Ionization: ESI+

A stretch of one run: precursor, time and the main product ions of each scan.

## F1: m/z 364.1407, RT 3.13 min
364.1443 8
362.1798 7
347.1318 9
346.1250 18
318.1324 6
303.1200 12
269.0804 13
232.9599 7
219.1201 15
218.1182 100
217.1047 21
209.0897 14
205.0919 7
205.0151 7
200.1158 8
190.1259 9
180.0771 6
163.0943 6
162.0907 21
131.9715 6
123.0788 9
121.0617 7

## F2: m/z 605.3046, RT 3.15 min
534.4575 7
371.2007 6
342.9183 5
330.8176 5
279.1850 6
279.1596 6
278.1930 100
253.0418 8
248.9908 6
234.1348 13
233.1364 42
217.0996 10
205.0984 19
193.1021 6
191.0843 13
179.0827 7
178.0818 6
156.0867 6
117.0578 6
115.0536 7
86.0986 8
81.0321 7

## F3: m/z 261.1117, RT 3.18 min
261.1101 100
252.0483 7
244.1244 9
244.0928 5
239.8777 8
238.9548 9
203.0347 5
200.0841 9
198.9848 9
195.0200 28
179.0164 6
177.0094 16
176.9921 9
176.0361 11
158.9976 9
116.9875 11
98.9735 7

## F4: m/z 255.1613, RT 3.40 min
255.1624 28
237.2176 6
237.1525 4
209.9773 6
199.0928 7
196.1440 10
196.0264 7
195.9640 5
195.1386 100
193.1592 9
192.9755 4
187.0225 5
176.1546 6
173.1345 5
165.0888 4
154.9773 4
152.8202 5
149.1290 9
140.0027 9
137.0958 5
134.1061 9
78.9314 7

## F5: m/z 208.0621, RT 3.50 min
197.0976 14
185.1113 14
184.1124 100
184.0708 13
181.0420 12
141.0584 11
127.0686 16
113.0203 17

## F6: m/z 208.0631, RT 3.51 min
208.0617 74
204.0496 28
197.0595 57
196.8020 20
188.1510 24
184.1311 30
184.1098 100
167.0777 24
156.0811 22
156.0642 18
151.0555 15
150.0665 17
143.9947 28
88.9825 27

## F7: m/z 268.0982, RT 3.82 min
268.0984 100
213.1116 4
212.1075 23
185.1166 6
184.1133 46
183.1028 2
182.0974 3
168.0807 4
167.0740 2
156.0811 6
155.0684 1
154.0653 2
141.0611 1
129.0686 1
128.0627 3

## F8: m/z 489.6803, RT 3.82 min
489.6801 74
388.1097 16
343.1222 8
342.1193 81
334.0979 21
333.1148 27
328.1029 13
316.0874 24
314.0888 26
298.0760 11
294.1023 15
292.0885 7
286.1087 5
280.0671 5
276.0923 20
274.0778 5
269.1011 18
268.0978 100
258.0807 10
212.1074 18
185.1172 4
184.1128 35

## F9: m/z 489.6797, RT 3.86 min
489.6807 89
388.1078 13
343.1222 14
342.1175 99
334.0952 17
333.1151 38
328.1027 21
316.0863 28
314.0876 26
310.0943 6
298.0711 7
294.1038 20
292.0831 8
286.1064 6
280.0676 6
276.0912 15
269.1016 18
268.0979 100
258.0798 9
240.0707 8
212.1074 14
184.1127 26

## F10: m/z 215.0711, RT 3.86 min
215.0717 20
213.0679 18
212.1053 34
193.0007 16
191.9997 21
190.1239 21
186.1155 16
184.1362 25
184.1128 100
180.7792 27
168.0827 19
162.0892 34
152.0251 15
150.9672 32
147.0690 24
144.0791 17
139.0270 22
132.9622 19
132.1006 17
116.9924 22
108.9058 21
97.9907 24

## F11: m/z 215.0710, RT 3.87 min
215.0711 100
212.1121 11
206.0729 6
204.0647 30
203.8474 6
202.1314 5
190.9671 5
190.0867 7
188.1057 10
184.1080 5
182.0925 5
180.0819 4
176.1080 4
170.0978 8
168.0796 7
162.0886 11
154.9310 4
149.9458 5
144.0806 6
129.0629 4
105.0321 4
97.9896 4

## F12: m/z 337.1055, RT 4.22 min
337.1076 100
335.2216 1
333.2490 1
325.2350 1
309.7723 1
308.8925 1
306.9559 1
283.0204 1
241.9058 1
241.0520 1
235.0504 1
229.0773 1
221.0374 1
220.0329 1
205.1219 1
193.9901 1
163.1122 1
77.0049 1

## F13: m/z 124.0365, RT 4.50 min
124.0372 100
113.9612 5
84.9581 10

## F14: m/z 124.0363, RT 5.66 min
124.0867 100
124.0378 61
123.0837 11

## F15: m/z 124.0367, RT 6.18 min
124.0377 100
115.9602 11
109.5135 24

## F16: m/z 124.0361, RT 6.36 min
124.0870 100
124.0368 61
123.0785 10
123.0092 12

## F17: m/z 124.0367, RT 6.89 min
124.0363 100
83.0606 13

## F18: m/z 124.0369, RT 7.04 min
124.0360 100
92.0351 33

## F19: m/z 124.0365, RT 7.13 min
124.0385 100
89.0022 21

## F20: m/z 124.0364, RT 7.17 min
124.0371 100
83.0599 48

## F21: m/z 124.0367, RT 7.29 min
124.0397 100
83.0624 39

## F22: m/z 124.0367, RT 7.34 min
124.0865 100
124.0343 14
123.9667 8
123.0827 18

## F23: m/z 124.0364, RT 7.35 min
124.0868 100
124.0375 93
123.0999 17
123.0795 11

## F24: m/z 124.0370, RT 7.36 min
124.0377 100
79.9969 30

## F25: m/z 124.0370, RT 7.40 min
124.0356 100
108.0617 59

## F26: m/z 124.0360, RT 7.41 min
124.0375 100
83.0600 17

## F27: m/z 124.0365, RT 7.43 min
124.0344 100
108.0546 30
107.0596 81
89.0009 46

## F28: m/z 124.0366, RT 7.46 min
124.0870 100
124.0365 5
123.0795 15
123.0560 11

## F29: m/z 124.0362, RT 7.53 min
124.0346 100
83.0610 51

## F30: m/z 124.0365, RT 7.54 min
124.0855 100
124.0350 24
123.0862 10

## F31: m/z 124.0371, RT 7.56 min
124.0367 100
83.0590 20

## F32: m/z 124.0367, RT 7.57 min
124.4043 4
124.0849 100
124.0372 35
123.0920 14

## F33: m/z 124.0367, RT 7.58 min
124.0384 100
97.0066 36

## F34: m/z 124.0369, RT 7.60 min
124.0853 100
124.0408 12
124.0328 11
123.0928 7

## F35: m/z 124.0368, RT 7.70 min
124.0862 100
124.0383 51
123.0883 28

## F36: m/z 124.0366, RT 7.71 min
124.0347 100
83.0583 15

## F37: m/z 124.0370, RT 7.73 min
124.0873 100
124.0368 28
123.9631 3
123.1161 4
123.0942 18

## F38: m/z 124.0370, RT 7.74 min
124.0389 80
85.5524 100

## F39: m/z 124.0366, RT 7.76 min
124.0381 100
83.0610 45

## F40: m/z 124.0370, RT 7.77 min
124.0371 100
112.0404 15

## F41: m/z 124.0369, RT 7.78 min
124.0885 100
124.0366 42
123.0935 14
123.0759 5
122.9672 6

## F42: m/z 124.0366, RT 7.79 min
124.0361 100
83.0538 35

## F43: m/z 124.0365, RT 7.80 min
124.0380 100
83.0615 40

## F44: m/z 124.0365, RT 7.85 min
124.0862 100
124.0365 37
124.0092 4
123.0848 20

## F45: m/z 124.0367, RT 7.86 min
124.0361 100
107.0600 21
83.0666 24

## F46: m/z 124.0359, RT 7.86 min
124.0361 100
98.9397 18

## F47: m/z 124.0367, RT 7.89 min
124.0369 100
83.0619 53

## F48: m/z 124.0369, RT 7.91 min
124.0356 100
116.9626 10

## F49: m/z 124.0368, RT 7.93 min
124.0369 100
83.0558 16

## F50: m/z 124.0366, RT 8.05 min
124.0374 100
83.0559 19

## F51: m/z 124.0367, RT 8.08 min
124.0357 100
83.0518 21

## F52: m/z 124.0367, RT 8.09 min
124.0374 100
107.0672 25
84.0472 25
83.0591 25
81.0712 19

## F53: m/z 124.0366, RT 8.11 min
124.0375 100
107.0626 21
83.0596 18
82.0285 18

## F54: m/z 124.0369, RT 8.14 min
124.4662 2
124.0867 100
124.0364 33
123.0902 16

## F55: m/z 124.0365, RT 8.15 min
124.0365 100
83.0623 30

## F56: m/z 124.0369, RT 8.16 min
124.0359 53
83.0636 100

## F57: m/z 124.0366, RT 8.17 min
124.0350 100
112.0390 26
107.0527 40
83.0633 49

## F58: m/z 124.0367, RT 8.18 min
124.0870 100
124.0367 13
124.0027 3
123.0912 11

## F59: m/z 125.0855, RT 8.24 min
125.0828 100
107.0575 12
97.0119 21

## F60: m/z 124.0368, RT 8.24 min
124.0874 100
124.0380 17
123.0944 13
123.0122 5

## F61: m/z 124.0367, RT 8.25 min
124.0378 100
83.0585 34
80.0468 14

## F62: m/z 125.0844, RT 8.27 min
125.0857 100
123.1011 13
88.0001 13
83.0585 18

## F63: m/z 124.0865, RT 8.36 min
124.0867 100
83.0530 11
